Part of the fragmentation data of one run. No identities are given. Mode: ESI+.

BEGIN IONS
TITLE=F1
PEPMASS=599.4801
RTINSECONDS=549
195.098 9
295.187 7
317.142 12
317.166 16
411.359 100
412.316 11
412.369 21
413.358 8
597.452 6
597.486 8
END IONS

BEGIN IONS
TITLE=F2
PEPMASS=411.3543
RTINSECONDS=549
98.980 98
105.066 98
125.094 82
137.120 100
175.148 89
177.132 87
203.174 81
319.251 90
409.318 90
409.362 97
END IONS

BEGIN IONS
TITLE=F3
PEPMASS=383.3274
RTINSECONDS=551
149.100 10
161.098 17
163.101 11
191.166 11
191.185 16
247.247 12
337.287 14
365.370 10
381.328 10
383.329 100
END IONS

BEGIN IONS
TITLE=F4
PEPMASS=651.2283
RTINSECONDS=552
291.226 5
321.287 6
337.101 100
337.276 10
338.107 22
365.126 5
369.246 5
633.483 6
649.436 6
649.512 6
END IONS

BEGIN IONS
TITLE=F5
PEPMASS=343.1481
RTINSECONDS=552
91.050 8
105.026 24
106.034 8
163.030 9
163.073 100
164.078 35
164.210 6
245.082 7
288.164 10
341.260 9
END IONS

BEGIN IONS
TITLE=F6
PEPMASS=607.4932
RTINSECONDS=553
109.103 23
279.228 33
309.244 20
311.264 47
326.252 20
339.276 24
589.423 41
589.474 100
590.472 39
604.467 43
END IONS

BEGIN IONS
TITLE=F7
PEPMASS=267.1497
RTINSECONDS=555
175.073 99
209.122 88
249.204 39
250.142 58
251.216 100
END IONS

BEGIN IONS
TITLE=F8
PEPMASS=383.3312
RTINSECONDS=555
109.101 70
216.808 87
241.196 83
285.078 73
291.171 93
327.323 85
351.172 100
365.330 60
381.181 63
381.235 63
END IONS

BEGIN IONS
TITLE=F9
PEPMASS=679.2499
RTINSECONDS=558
119.087 4
337.102 40
338.108 12
365.137 100
366.107 7
366.143 12
367.146 5
676.518 6
677.527 14
END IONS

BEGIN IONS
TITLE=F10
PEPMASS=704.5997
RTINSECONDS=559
227.195 92
255.228 75
256.231 26
283.264 75
284.266 26
311.288 100
312.294 27
365.130 64
701.481 19
704.602 94
END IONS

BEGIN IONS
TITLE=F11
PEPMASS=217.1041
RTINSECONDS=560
163.115 26
169.948 26
217.102 100
END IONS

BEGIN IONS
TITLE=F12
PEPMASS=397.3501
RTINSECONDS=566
93.070 63
95.080 70
145.102 60
147.119 100
175.149 82
223.097 53
289.287 64
368.291 68
395.340 70
395.373 100
END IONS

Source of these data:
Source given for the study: environmental samples
Acquired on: maXis
Setting: temperate forest facility
Method: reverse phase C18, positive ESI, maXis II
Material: soil swab near human cadaver
Treatment: cadaver decomposition
Study: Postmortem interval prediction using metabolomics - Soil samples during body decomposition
